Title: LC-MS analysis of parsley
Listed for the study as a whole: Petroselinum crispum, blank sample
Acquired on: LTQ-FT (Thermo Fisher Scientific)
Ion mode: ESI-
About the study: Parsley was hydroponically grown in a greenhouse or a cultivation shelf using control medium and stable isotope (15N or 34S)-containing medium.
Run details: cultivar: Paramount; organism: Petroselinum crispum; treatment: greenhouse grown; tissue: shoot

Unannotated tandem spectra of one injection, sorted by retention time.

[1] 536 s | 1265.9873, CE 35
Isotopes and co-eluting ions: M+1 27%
{"peak_list": [[1105.956,100.0],[440.043,5.5]]}

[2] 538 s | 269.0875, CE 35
{"peak_list": [[250.841,7.5],[241.237,6.7],[227.096,25.7],[226.191,10.9],[225.094,91.2],[223.087,100.0],[201.064,30.4],[183.071,19.8],[151.037,16.2],[149.034,30.4]]}

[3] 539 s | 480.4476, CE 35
{"peak_list": [[461.722,80.7],[459.039,67.0],[452.001,12.7],[435.828,100.0],[435.008,15.9],[433.913,61.4],[405.939,24.5],[394.889,35.5],[354.395,26.8],[256.998,21.3]]}

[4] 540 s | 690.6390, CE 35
{"peak_list": [[681.497,14.8],[656.440,69.0],[652.749,16.4],[645.101,13.2],[644.434,100.0],[632.862,21.3]]}

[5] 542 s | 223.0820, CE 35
{"peak_list": [[206.954,7.1],[197.084,4.3],[180.876,11.7],[179.049,100.0],[125.070,4.5]]}

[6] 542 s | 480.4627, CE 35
{"peak_list": [[462.834,100.0],[436.895,17.2],[434.867,49.7],[434.057,32.4],[406.934,14.0],[390.898,12.6],[347.873,21.7],[336.849,23.2],[335.001,46.9],[321.013,61.3]]}

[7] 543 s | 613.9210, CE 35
{"peak_list": [[596.219,100.0],[284.010,47.6]]}

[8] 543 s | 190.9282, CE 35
{"peak_list": [[173.088,8.5],[171.078,4.8],[146.923,100.0],[127.007,12.0],[111.013,4.1],[92.959,8.4],[85.032,8.1]]}

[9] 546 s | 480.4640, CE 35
{"peak_list": [[470.776,83.8],[463.121,27.1],[461.972,19.2],[457.382,53.0],[437.972,24.0],[437.019,100.0],[436.321,71.4],[410.330,35.1],[393.688,11.2],[334.937,17.6]]}

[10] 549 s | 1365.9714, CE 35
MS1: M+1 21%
{"peak_list": [[1206.046,100.0],[1205.439,80.3],[1105.978,13.5]]}

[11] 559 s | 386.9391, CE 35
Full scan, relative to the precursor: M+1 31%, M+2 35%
{"peak_list": [[273.049,100.0]]}

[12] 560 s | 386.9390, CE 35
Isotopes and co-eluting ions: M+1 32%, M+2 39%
{"peak_list": [[272.996,100.0]]}

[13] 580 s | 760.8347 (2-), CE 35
{"peak_list": [[646.704,100.0],[532.759,24.5],[516.893,12.5],[402.820,5.7]]}

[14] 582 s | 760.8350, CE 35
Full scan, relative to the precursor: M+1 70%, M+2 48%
{"peak_list": [[646.722,100.0],[532.869,23.3],[516.915,12.7],[418.843,4.2],[402.921,5.8]]}

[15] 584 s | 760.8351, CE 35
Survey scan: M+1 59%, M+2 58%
{"peak_list": [[646.780,100.0],[532.772,24.7],[516.804,12.3],[402.896,5.9]]}

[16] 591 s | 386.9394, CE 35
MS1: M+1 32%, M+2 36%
{"peak_list": [[273.083,100.0]]}

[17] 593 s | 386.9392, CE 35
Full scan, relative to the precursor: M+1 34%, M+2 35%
{"peak_list": [[272.952,100.0]]}

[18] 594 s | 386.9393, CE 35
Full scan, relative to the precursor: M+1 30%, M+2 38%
{"peak_list": [[272.999,100.0]]}

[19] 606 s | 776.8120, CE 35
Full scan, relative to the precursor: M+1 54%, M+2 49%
{"peak_list": [[662.704,100.0],[548.821,13.0],[532.800,14.6],[418.905,4.6]]}

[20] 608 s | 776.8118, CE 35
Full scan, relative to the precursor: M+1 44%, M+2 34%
{"peak_list": [[662.745,100.0],[646.786,6.0],[548.915,8.4],[532.867,17.7],[418.798,6.0]]}

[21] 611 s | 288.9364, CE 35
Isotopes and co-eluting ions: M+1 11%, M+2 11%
{"peak_list": [[247.021,17.2],[246.009,13.0],[177.043,8.0],[175.925,18.6],[174.892,100.0],[161.045,6.2],[160.023,4.2]]}

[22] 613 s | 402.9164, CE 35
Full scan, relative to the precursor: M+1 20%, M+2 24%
{"peak_list": [[289.970,37.2],[288.991,100.0]]}

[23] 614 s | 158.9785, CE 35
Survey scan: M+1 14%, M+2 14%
{"peak_list": [[130.918,6.9],[114.928,100.0]]}

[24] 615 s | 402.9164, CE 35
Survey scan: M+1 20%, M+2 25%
{"peak_list": [[290.950,100.0],[290.018,41.5],[288.973,98.2],[275.048,8.3]]}

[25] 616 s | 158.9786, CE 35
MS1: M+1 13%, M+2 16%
{"peak_list": [[130.904,7.1],[114.932,100.0]]}

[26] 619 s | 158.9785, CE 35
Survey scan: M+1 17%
{"peak_list": [[130.978,8.3],[114.925,100.0]]}

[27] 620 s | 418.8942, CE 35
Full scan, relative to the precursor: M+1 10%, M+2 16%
{"peak_list": [[376.767,11.2],[375.014,21.8],[307.041,17.7],[305.860,7.6],[304.983,63.5],[304.240,5.9],[291.072,17.4],[274.922,24.3],[273.075,100.0],[174.889,8.3]]}

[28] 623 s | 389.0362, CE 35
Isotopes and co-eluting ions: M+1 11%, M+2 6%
{"peak_list": [[370.807,7.2],[366.396,4.6],[345.215,4.4],[343.163,27.5],[327.207,4.8],[275.117,80.5],[272.914,15.8],[259.182,10.1],[174.949,100.0],[130.937,5.0]]}

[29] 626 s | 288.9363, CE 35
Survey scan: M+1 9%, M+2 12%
{"peak_list": [[245.037,27.7],[243.104,4.4],[242.226,4.4],[174.975,100.0],[158.999,10.6]]}

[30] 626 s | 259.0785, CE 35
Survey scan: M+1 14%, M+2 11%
{"peak_list": [[231.013,24.2],[213.008,100.0],[196.086,5.0]]}

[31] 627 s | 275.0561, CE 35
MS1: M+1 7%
{"peak_list": [[247.025,23.6],[231.086,19.6],[229.054,100.0],[227.038,19.1],[225.042,14.5],[173.971,7.6],[160.963,16.5],[159.033,16.7],[155.994,16.7],[145.110,14.3]]}

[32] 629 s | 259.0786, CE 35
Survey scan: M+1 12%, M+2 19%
{"peak_list": [[231.106,21.4],[213.077,100.0],[196.087,5.4],[174.937,22.4]]}

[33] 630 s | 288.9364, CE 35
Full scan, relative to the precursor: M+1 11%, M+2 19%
{"peak_list": [[244.954,29.0],[243.084,6.4],[174.908,100.0],[158.925,9.1]]}

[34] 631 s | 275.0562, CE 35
{"peak_list": [[246.987,19.2],[230.899,24.3],[229.005,100.0],[227.092,13.9],[225.031,9.3],[190.910,21.3],[160.871,21.7],[159.031,13.3],[155.958,29.2],[145.154,13.9]]}

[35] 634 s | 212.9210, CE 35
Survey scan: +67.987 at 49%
{"peak_list": [[145.088,4.8],[128.936,100.0]]}

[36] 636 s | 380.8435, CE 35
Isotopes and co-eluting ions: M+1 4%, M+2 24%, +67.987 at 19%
{"peak_list": [[334.360,5.5],[294.860,4.3],[212.119,4.6],[128.950,100.0]]}

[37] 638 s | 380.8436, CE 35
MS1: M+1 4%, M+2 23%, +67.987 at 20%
{"peak_list": [[296.774,100.0],[212.857,4.5],[128.926,5.6]]}

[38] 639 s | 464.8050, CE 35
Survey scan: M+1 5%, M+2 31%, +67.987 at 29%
{"peak_list": [[380.472,100.0],[296.678,32.2]]}

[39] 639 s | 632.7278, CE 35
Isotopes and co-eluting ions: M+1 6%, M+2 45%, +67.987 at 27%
{"peak_list": [[548.339,100.0],[464.428,66.1],[380.705,31.0],[380.094,4.3]]}

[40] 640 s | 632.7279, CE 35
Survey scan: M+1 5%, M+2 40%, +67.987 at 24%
{"peak_list": [[548.369,100.0],[464.397,73.1],[380.688,39.4],[296.693,10.9]]}

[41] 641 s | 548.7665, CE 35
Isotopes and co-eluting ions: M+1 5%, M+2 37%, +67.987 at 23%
{"peak_list": [[464.391,100.0],[463.684,7.2],[379.900,5.2],[296.776,23.9]]}

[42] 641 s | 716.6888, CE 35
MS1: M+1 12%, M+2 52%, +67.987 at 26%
{"peak_list": [[632.362,77.5],[631.428,10.3],[548.489,100.0],[547.756,8.8],[464.422,47.1],[380.694,22.5],[380.047,6.7],[296.715,8.3]]}

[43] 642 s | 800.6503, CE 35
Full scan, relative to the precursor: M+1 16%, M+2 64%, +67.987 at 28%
{"peak_list": [[716.343,64.6],[715.587,6.3],[632.437,100.0],[631.590,11.9],[548.364,99.7],[464.423,41.7],[296.743,4.9]]}

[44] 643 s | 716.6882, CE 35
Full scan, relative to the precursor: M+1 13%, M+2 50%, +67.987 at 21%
{"peak_list": [[632.456,63.2],[631.673,15.8],[630.435,4.3],[548.293,100.0],[464.662,36.4],[463.990,5.1],[296.718,9.0]]}

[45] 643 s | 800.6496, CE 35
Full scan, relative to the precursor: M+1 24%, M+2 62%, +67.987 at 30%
{"peak_list": [[716.356,56.5],[715.677,19.7],[632.543,64.1],[631.893,40.6],[630.768,4.2],[548.359,100.0],[464.448,40.4],[463.739,4.7]]}

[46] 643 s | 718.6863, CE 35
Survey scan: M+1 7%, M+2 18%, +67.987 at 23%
{"peak_list": [[634.338,100.0],[633.487,52.2],[632.065,20.5],[550.581,94.7],[549.920,13.5],[549.018,10.6],[548.197,52.9],[464.367,22.7],[380.691,14.0],[298.712,17.2]]}

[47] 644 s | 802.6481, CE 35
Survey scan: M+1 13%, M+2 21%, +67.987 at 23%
{"peak_list": [[718.270,88.0],[634.423,94.8],[633.679,14.5],[632.472,23.4],[550.520,100.0],[549.809,19.2],[548.407,44.6],[466.479,32.6],[464.409,26.5],[380.683,27.2]]}

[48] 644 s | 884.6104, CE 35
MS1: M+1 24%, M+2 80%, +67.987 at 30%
{"peak_list": [[800.252,41.8],[799.620,15.8],[716.266,100.0],[715.653,26.6],[714.415,4.6],[632.400,81.7],[631.732,14.2],[548.431,97.2],[464.501,34.9]]}

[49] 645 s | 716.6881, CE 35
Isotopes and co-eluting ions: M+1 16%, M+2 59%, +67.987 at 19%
{"peak_list": [[632.315,100.0],[630.936,9.4],[548.635,97.0],[548.007,50.0],[464.658,49.7],[463.951,19.1],[380.784,35.5],[380.148,15.8],[296.765,9.0]]}

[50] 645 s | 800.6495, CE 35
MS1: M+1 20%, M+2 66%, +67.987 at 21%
{"peak_list": [[716.254,87.5],[632.396,99.8],[631.624,21.7],[548.458,100.0],[547.799,17.2],[464.527,41.9],[463.799,4.6]]}

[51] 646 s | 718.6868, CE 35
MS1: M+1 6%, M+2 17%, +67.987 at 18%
{"peak_list": [[634.326,84.2],[633.398,36.5],[631.927,32.6],[550.556,100.0],[548.811,70.9],[466.452,45.9],[464.150,25.0],[382.934,10.1],[296.712,7.3]]}

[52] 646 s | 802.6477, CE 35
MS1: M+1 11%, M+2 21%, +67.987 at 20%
{"peak_list": [[718.136,87.1],[717.369,22.3],[634.443,91.8],[633.646,46.2],[632.267,33.1],[550.266,100.0],[548.439,52.5],[466.566,25.0],[464.386,29.4],[296.733,9.7]]}

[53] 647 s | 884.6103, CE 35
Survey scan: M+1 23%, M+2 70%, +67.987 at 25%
{"peak_list": [[800.125,60.7],[716.310,73.5],[715.646,26.0],[632.274,100.0],[631.550,7.1],[548.487,81.0],[547.860,18.0],[463.988,8.1],[380.428,22.2],[296.769,4.6]]}

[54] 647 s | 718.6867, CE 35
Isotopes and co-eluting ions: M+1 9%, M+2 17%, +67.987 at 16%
{"peak_list": [[634.525,75.0],[633.852,83.3],[632.359,28.4],[631.574,9.4],[550.759,42.0],[550.076,100.0],[466.324,39.6],[464.673,16.8]]}

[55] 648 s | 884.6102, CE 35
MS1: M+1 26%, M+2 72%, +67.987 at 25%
{"peak_list": [[800.106,51.0],[716.075,100.0],[632.319,76.5],[631.696,20.4],[548.490,53.5],[547.808,9.8],[464.367,31.4]]}

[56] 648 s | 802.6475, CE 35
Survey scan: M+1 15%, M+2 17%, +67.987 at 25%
{"peak_list": [[718.109,90.6],[716.608,12.7],[634.314,100.0],[633.564,21.7],[632.439,20.5],[631.805,14.8],[550.464,99.7],[548.370,55.9],[466.563,40.7],[464.484,27.3]]}

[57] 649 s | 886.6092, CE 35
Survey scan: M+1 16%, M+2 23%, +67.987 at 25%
{"peak_list": [[802.205,52.1],[718.306,100.0],[717.451,26.9],[716.277,24.7],[634.499,48.6],[633.866,45.1],[632.298,38.8],[550.459,56.2],[548.412,37.5],[464.516,18.6]]}

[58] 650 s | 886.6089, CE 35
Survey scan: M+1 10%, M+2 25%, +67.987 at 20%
{"peak_list": [[802.216,59.0],[801.370,37.6],[718.367,100.0],[716.973,29.8],[716.016,34.3],[634.482,86.9],[632.181,43.8],[550.465,65.0],[548.336,48.7],[466.371,24.2]]}

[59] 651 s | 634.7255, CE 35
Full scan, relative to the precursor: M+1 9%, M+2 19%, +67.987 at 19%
{"peak_list": [[550.443,100.0],[548.441,12.8],[466.355,42.0],[464.035,8.5],[382.689,46.7],[380.302,15.2],[299.111,5.5],[293.335,6.4]]}

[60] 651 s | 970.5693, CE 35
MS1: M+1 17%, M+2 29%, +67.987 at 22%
{"peak_list": [[802.171,100.0]]}
